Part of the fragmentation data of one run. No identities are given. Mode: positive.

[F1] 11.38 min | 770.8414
MEDIUM, 8 to 33%: m/z 108.083	202.995	430.917	431.918	432.925	503.893	634.872	702.879	770.839
STRONG, over 33%: m/z 158.966	226.953	362.925	498.904	566.884

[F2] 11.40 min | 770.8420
MEDIUM, 8 to 33%: m/z 158.964	294.941	433.259	474.688	566.889	702.860	767.533	767.803	770.852
STRONG, over 33%: m/z 226.951	362.926	430.915	498.896	634.867

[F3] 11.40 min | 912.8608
MEDIUM, 8 to 33%: m/z 158.963	226.955	242.941	251.118	336.942	430.922	570.386	634.859	671.294	737.219	812.619	879.076
STRONG, over 33%: m/z 494.565	495.562

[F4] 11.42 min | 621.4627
WEAK, up to 8%: m/z 95.092	158.961	340.357	406.324	449.329	520.580	603.456	618.426	619.447
MEDIUM, 8 to 33%: m/z 226.948	294.937	477.359	519.368
STRONG, over 33%: m/z 621.467

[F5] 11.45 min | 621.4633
MEDIUM, 8 to 33%: m/z 138.029	464.336
STRONG, over 33%: m/z 139.034	158.965	211.057	223.134	225.070	226.956	351.218	407.278	426.260	449.329	477.354	619.449

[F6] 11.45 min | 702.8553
MEDIUM, 8 to 33%: m/z 159.976	227.959	362.927	363.928	431.916	432.917	458.283	498.909	566.892	672.427	701.271
STRONG, over 33%: m/z 158.965	226.952	430.914

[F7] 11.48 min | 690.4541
MEDIUM, 8 to 33%: m/z 138.026	198.052	223.130	226.954	309.213	335.254	351.218	407.274	603.461	604.454	644.465	686.443
STRONG, over 33%: m/z 621.476	622.472

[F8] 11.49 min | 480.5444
MEDIUM, 8 to 33%: m/z 270.325	352.841	371.167
STRONG, over 33%: m/z 106.950	193.126	228.266	254.292	413.260	415.270	441.301	442.302	450.267	466.398	469.520

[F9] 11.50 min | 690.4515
MEDIUM, 8 to 33%: m/z 138.025	158.971	226.954	275.216	309.173	365.225	407.271	488.775	491.329	623.477	643.472	687.449
STRONG, over 33%: m/z 621.472	622.471

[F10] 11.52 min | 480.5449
MEDIUM, 8 to 33%: m/z 119.084	155.176	184.887	228.268	254.288	256.261	324.256	385.778	441.302	442.305	478.365	478.426	478.486
STRONG, over 33%: m/z 480.548

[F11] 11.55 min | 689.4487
MEDIUM, 8 to 33%: m/z 211.060	214.149	226.953	309.168	352.903	520.376	521.367	623.469	643.457	685.430	686.443
STRONG, over 33%: m/z 519.365	621.464	622.473

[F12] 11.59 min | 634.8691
MEDIUM, 8 to 33%: m/z 227.959	294.943	296.296	298.926	400.325	498.893	631.121	631.436	632.107	632.595
STRONG, over 33%: m/z 158.964	226.952	362.929	430.913

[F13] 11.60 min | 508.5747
MEDIUM, 8 to 33%: m/z 111.081	165.046	228.237	252.875	256.279	296.817	343.879	371.174	464.514	467.333	474.320	505.577	506.561
STRONG, over 33%: m/z 508.581

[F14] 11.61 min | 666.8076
MEDIUM, 8 to 33%: m/z 236.104	430.911	531.244	566.886	569.199	573.281	591.253
STRONG, over 33%: m/z 158.965	226.951	362.924	567.208	609.262	627.232	628.233

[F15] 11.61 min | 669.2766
WEAK, up to 8%: m/z 158.965	430.916	566.890	568.217	605.472	610.268	628.240	635.321
MEDIUM, 8 to 33%: m/z 226.952	362.926	567.215	609.260	627.237
STRONG, over 33%: m/z 669.281

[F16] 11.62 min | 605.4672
WEAK, up to 8%: m/z 162.010	226.954	270.912	293.212	330.242	468.939	520.389	520.585	569.377
MEDIUM, 8 to 33%: m/z 570.337	602.430	603.401	603.445
STRONG, over 33%: m/z 605.471

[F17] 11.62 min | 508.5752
WEAK, up to 8%: m/z 242.932	256.268	270.317	271.323	282.312	297.287	442.306	454.501	464.548	475.296	479.527
MEDIUM, 8 to 33%: m/z 244.302	506.559
STRONG, over 33%: m/z 508.581

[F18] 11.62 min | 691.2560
WEAK, up to 8%: m/z 252.875	520.394	533.249	537.216	557.759	569.273	574.202	592.267
MEDIUM, 8 to 33%: m/z 362.931	573.204	575.199	576.217	643.440
STRONG, over 33%: m/z 691.262

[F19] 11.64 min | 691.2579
MEDIUM, 8 to 33%: m/z 139.040	456.925	540.238	570.036	618.457
STRONG, over 33%: m/z 226.957	531.248	537.229	538.246	573.203	574.210	575.201	621.467	689.439

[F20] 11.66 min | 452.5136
STRONG, over 33%: m/z 158.968	180.984	193.084	200.948	226.957	259.026	320.880	339.038	362.926	385.311	407.327	413.310	436.413	449.356

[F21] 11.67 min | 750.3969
WEAK, up to 8%: m/z 370.248	397.093	430.923	447.900	747.853
MEDIUM, 8 to 33%: m/z 494.573	530.875	694.353	712.379	746.855
STRONG, over 33%: m/z 226.951	709.384	710.391	711.378

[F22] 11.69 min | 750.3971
WEAK, up to 8%: m/z 158.970	695.355	713.379	750.406
MEDIUM, 8 to 33%: m/z 226.954	494.565	693.355	712.386	746.864	747.832	748.830
STRONG, over 33%: m/z 709.384	710.387	711.383

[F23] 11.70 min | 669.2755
MEDIUM, 8 to 33%: m/z 146.119	158.965	283.262	430.918	511.564	569.396	603.472	605.486	634.876	665.519	666.715	667.565
STRONG, over 33%: m/z 226.952	362.930

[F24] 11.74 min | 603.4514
WEAK, up to 8%: m/z 257.247	284.844	313.277	347.210	465.190	469.350	520.566	552.781	592.133	600.380	601.440
MEDIUM, 8 to 33%: m/z 226.954	291.191
STRONG, over 33%: m/z 603.460

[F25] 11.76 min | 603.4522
MEDIUM, 8 to 33%: m/z 192.131	244.967	294.936	362.927	364.928	498.906	570.865	601.387	601.539
STRONG, over 33%: m/z 158.966	226.953	291.195	430.916	601.440

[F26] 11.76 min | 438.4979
WEAK, up to 8%: m/z 183.076	233.114	240.110	242.286	252.877	371.165	376.833
MEDIUM, 8 to 33%: m/z 138.124	186.224
STRONG, over 33%: m/z 438.504

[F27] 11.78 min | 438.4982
WEAK, up to 8%: m/z 158.967	301.006	420.203	436.989
MEDIUM, 8 to 33%: m/z 214.254	226.950	268.286	286.303	322.856	362.926	368.995	371.189	435.264
STRONG, over 33%: m/z 438.503

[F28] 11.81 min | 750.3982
WEAK, up to 8%: m/z 750.403
MEDIUM, 8 to 33%: m/z 712.381
STRONG, over 33%: m/z 709.380	710.383	711.381

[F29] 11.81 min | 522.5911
WEAK, up to 8%: m/z 216.918	226.952	252.878	270.328	271.333	298.964	300.788	385.871	459.266	478.452	493.554
MEDIUM, 8 to 33%: m/z 388.856	520.582
STRONG, over 33%: m/z 522.598

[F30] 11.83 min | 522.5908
WEAK, up to 8%: m/z 207.884	254.283	256.302	270.315	320.336	362.926	367.055	388.847	456.841	483.371	494.518	504.540
MEDIUM, 8 to 33%: m/z 520.579
STRONG, over 33%: m/z 522.594

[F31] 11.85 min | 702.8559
MEDIUM, 8 to 33%: m/z 147.116	227.956	289.092	294.935	345.157	498.901	634.867	635.485	702.864
STRONG, over 33%: m/z 158.963	226.952	362.925	430.912	566.888

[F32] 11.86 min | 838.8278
WEAK, up to 8%: m/z 465.226	692.902	770.857	793.433
MEDIUM, 8 to 33%: m/z 158.963	362.924	430.911	498.897	566.887	634.873	702.862	716.343	838.822
STRONG, over 33%: m/z 226.952

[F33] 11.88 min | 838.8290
WEAK, up to 8%: m/z 200.951	228.964
MEDIUM, 8 to 33%: m/z 158.964	294.938	362.928	430.909	498.898	566.884	634.868	635.867	770.844	838.838
STRONG, over 33%: m/z 226.949	702.860

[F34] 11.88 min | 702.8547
MEDIUM, 8 to 33%: m/z 158.964	289.095	362.922	401.219	417.200	431.914	432.916	498.896	499.897	566.883	698.992
STRONG, over 33%: m/z 226.950	345.158	430.910

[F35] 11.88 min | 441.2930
WEAK, up to 8%: m/z 194.015	239.029	244.270	315.155	329.255	404.399	421.294	438.243	439.156	439.197	439.455
MEDIUM, 8 to 33%: m/z 439.504
STRONG, over 33%: m/z 438.501	441.293

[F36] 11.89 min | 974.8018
MEDIUM, 8 to 33%: m/z 227.959	294.934	362.922	466.531	498.895	566.886	625.080	770.857	838.834	906.812
STRONG, over 33%: m/z 158.963	226.950	430.916	702.860

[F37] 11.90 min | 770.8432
MEDIUM, 8 to 33%: m/z 147.115	294.940	360.953	362.925	417.008	473.074	498.898	499.904	500.899	566.887	634.873
STRONG, over 33%: m/z 158.964	226.950	430.911

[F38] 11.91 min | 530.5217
WEAK, up to 8%: m/z 120.002	158.962	294.939	302.861	352.789	362.926	396.859	420.780	465.215	466.217	527.820
MEDIUM, 8 to 33%: m/z 226.950	528.552
STRONG, over 33%: m/z 530.521

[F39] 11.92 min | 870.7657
MEDIUM, 8 to 33%: m/z 158.967	362.926	430.914	498.898	499.908	566.885	634.871	637.313	702.863	833.271	838.841	867.555	868.630
STRONG, over 33%: m/z 226.952

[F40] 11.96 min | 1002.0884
MEDIUM, 8 to 33%: m/z 158.964	320.889	430.913	456.836	483.236	495.571	535.317	702.870	771.866	815.593	864.758	979.493
STRONG, over 33%: m/z 226.952	494.566

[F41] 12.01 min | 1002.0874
MEDIUM, 8 to 33%: m/z 158.963	297.146	362.929	362.963	367.192	430.903	537.269	573.407	634.880	702.859	770.841
STRONG, over 33%: m/z 226.951	494.562	495.567

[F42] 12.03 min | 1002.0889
WEAK, up to 8%: m/z 494.754	998.667
MEDIUM, 8 to 33%: m/z 226.954	348.100	430.916	456.839	496.577	497.569	526.841	566.884	903.238	919.805
STRONG, over 33%: m/z 494.566	495.567

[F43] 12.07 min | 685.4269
WEAK, up to 8%: m/z 200.952	219.170	226.953	227.973	257.137	400.979	430.919	456.847	552.760	634.870	682.454	682.991	683.276
STRONG, over 33%: m/z 685.434

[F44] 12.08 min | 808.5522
WEAK, up to 8%: m/z 150.125	151.119	247.070	279.987	319.065	336.946	362.931	436.880	566.884	634.876	770.824
MEDIUM, 8 to 33%: m/z 158.966	226.952
STRONG, over 33%: m/z 146.117

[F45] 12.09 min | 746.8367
WEAK, up to 8%: m/z 242.939	362.933	447.910	465.214	693.344	694.354	710.602	744.632
MEDIUM, 8 to 33%: m/z 226.952	710.382	711.376	744.830	746.848
STRONG, over 33%: m/z 709.380

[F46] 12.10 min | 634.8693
WEAK, up to 8%: m/z 119.980	163.061	252.902	363.975	432.970	631.645
MEDIUM, 8 to 33%: m/z 227.983	498.975	566.970	632.687
STRONG, over 33%: m/z 158.987	226.983	362.978	430.976

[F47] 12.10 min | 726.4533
MEDIUM, 8 to 33%: m/z 687.538
STRONG, over 33%: m/z 685.532	686.536

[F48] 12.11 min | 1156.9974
STRONG, over 33%: m/z 158.989	226.984	430.981	437.255	495.685	498.969	685.536	686.548	822.156	838.934	957.411	990.908	1077.482	1085.934

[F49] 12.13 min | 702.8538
WEAK, up to 8%: m/z 230.964	345.207	431.138	432.978	499.985
MEDIUM, 8 to 33%: m/z 362.980	431.983	495.337	498.970	566.972	663.564
STRONG, over 33%: m/z 158.987	226.985	430.976

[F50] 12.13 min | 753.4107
WEAK, up to 8%: m/z 713.497	749.610
MEDIUM, 8 to 33%: m/z 94.080	226.983	362.976	687.533	688.532	695.458
STRONG, over 33%: m/z 685.535	686.537	709.479	710.484	711.480	712.483

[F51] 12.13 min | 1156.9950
MEDIUM, 8 to 33%: m/z 173.148	337.211	495.556	499.992	607.480	651.638	818.930
STRONG, over 33%: m/z 158.988	226.986	362.982	430.974	496.340	498.974	685.537

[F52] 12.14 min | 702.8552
MEDIUM, 8 to 33%: m/z 227.952	234.885	289.091	345.161	362.928	495.271	566.890	569.380	610.717	685.412
STRONG, over 33%: m/z 158.962	226.951	430.912	498.902

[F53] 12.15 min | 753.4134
WEAK, up to 8%: m/z 447.886	498.898	676.875	685.623
MEDIUM, 8 to 33%: m/z 226.951	687.446	693.356	712.371	753.419
STRONG, over 33%: m/z 685.431	686.434	709.378	710.379	711.379

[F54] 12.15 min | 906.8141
MEDIUM, 8 to 33%: m/z 158.962	228.955	249.158	294.939	430.915	498.903	566.886	634.874	685.433	702.861	770.849	771.853
STRONG, over 33%: m/z 226.952	362.927

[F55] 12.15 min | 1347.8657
WEAK, up to 8%: m/z 294.941	498.903	634.878	718.411	1012.464	1093.438
MEDIUM, 8 to 33%: m/z 226.952	685.535	687.440	688.433	726.457	1347.877
STRONG, over 33%: m/z 685.433	686.437

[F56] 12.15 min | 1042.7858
MEDIUM, 8 to 33%: m/z 158.964	294.943	363.930	383.282	498.899	530.536	634.881	685.419	703.863	770.848	906.823
STRONG, over 33%: m/z 226.951	362.923	430.910

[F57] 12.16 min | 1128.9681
WEAK, up to 8%: m/z 324.940	349.270	399.191	468.952	749.783	762.541
MEDIUM, 8 to 33%: m/z 226.952	362.920	430.908	468.555	591.269	1128.959
STRONG, over 33%: m/z 466.534	467.535

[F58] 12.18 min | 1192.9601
MEDIUM, 8 to 33%: m/z 226.954	362.926	430.912	470.195	480.928	526.447	585.198	687.456	957.294	987.750	1159.492	1192.959
STRONG, over 33%: m/z 685.434	686.439

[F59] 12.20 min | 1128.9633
WEAK, up to 8%: m/z 430.929	468.541	524.828	591.259	627.010	649.499	1025.413	1059.749	1062.725	1110.856
MEDIUM, 8 to 33%: m/z 226.952	447.896	467.538
STRONG, over 33%: m/z 466.537

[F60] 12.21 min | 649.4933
STRONG, over 33%: m/z 139.037	211.058	223.133	226.953	378.908	379.914	407.277	430.913	478.361	507.363	519.368	520.374	647.436	647.530

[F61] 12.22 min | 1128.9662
MEDIUM, 8 to 33%: m/z 158.965	226.952	294.934	362.926	463.317	467.539	468.498	468.546	591.256	591.285	1108.695	1125.793	1126.792
STRONG, over 33%: m/z 466.540

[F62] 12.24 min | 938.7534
MEDIUM, 8 to 33%: m/z 158.965	277.144	277.181	277.233	294.933	362.926	430.915	498.901	634.880	770.851	771.853	809.782	906.883
STRONG, over 33%: m/z 226.951

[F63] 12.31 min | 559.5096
WEAK, up to 8%: m/z 50.906	158.970	203.909	284.864	286.923	352.907	354.897	358.236	404.014	473.139	556.559	557.455
MEDIUM, 8 to 33%: m/z 226.950
STRONG, over 33%: m/z 559.518

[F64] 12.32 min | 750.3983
MEDIUM, 8 to 33%: m/z 477.299	494.579	685.442	686.433	693.345	695.363	712.384	746.849	747.848	750.407
STRONG, over 33%: m/z 226.951	709.383	710.380	711.381

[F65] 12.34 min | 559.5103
WEAK, up to 8%: m/z 184.887	216.920	218.921	284.908	416.877	423.905	434.883	444.994	488.867	520.315
MEDIUM, 8 to 33%: m/z 158.965	226.952	352.900
STRONG, over 33%: m/z 559.517

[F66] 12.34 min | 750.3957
MEDIUM, 8 to 33%: m/z 226.952	420.886	466.535	494.570	685.438	686.422	702.866	709.454	712.383	746.841	747.853
STRONG, over 33%: m/z 709.380	710.386	711.375

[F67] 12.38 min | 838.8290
WEAK, up to 8%: m/z 294.945
MEDIUM, 8 to 33%: m/z 158.965	227.954	362.926	430.912	498.898	498.949	567.900	634.873	635.881	770.843
STRONG, over 33%: m/z 226.952	566.885	702.860

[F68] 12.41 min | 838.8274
WEAK, up to 8%: m/z 567.894	568.893	635.870	703.865	770.863
MEDIUM, 8 to 33%: m/z 158.965	294.941	362.932	430.914	498.892	566.891	634.877
STRONG, over 33%: m/z 226.952	702.865

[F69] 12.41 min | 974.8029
MEDIUM, 8 to 33%: m/z 294.943	443.323	467.539	494.565	566.880	702.867	770.845	771.845	906.825
STRONG, over 33%: m/z 226.952	362.928	430.914	498.899	838.836

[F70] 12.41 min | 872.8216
WEAK, up to 8%: m/z 858.925
MEDIUM, 8 to 33%: m/z 158.966	362.927	430.916	498.908	500.914	511.350	566.885	702.860	736.851	804.755	831.304	870.752
STRONG, over 33%: m/z 226.953

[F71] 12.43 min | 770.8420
WEAK, up to 8%: m/z 159.971	263.129	431.912	437.183	494.566	500.902
MEDIUM, 8 to 33%: m/z 158.965	362.927	430.914	498.905	566.891	634.877	702.869
STRONG, over 33%: m/z 226.954

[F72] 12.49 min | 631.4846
MEDIUM, 8 to 33%: m/z 170.907	227.956	363.933	431.920	432.921	498.897	566.892	628.383	629.468
STRONG, over 33%: m/z 158.964	226.953	362.925	430.913	631.483

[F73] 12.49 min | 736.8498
WEAK, up to 8%: m/z 243.945
MEDIUM, 8 to 33%: m/z 158.964	294.937	363.934	498.903	566.887	567.886	702.874	732.838	733.548	733.829
STRONG, over 33%: m/z 226.953	362.922	430.915

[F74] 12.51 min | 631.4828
MEDIUM, 8 to 33%: m/z 294.940	312.308	313.279	431.918	462.891	466.525	494.235	498.906	598.391	631.489
STRONG, over 33%: m/z 158.964	226.952	362.926	430.914

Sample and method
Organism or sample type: Cyanobacteria
Mass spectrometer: maXis
Preparation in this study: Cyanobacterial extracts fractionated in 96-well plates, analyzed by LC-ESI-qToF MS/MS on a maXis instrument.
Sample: method: LC-ESI-qToF MS/MS, maXis
Study: Cyanobacteria
Repository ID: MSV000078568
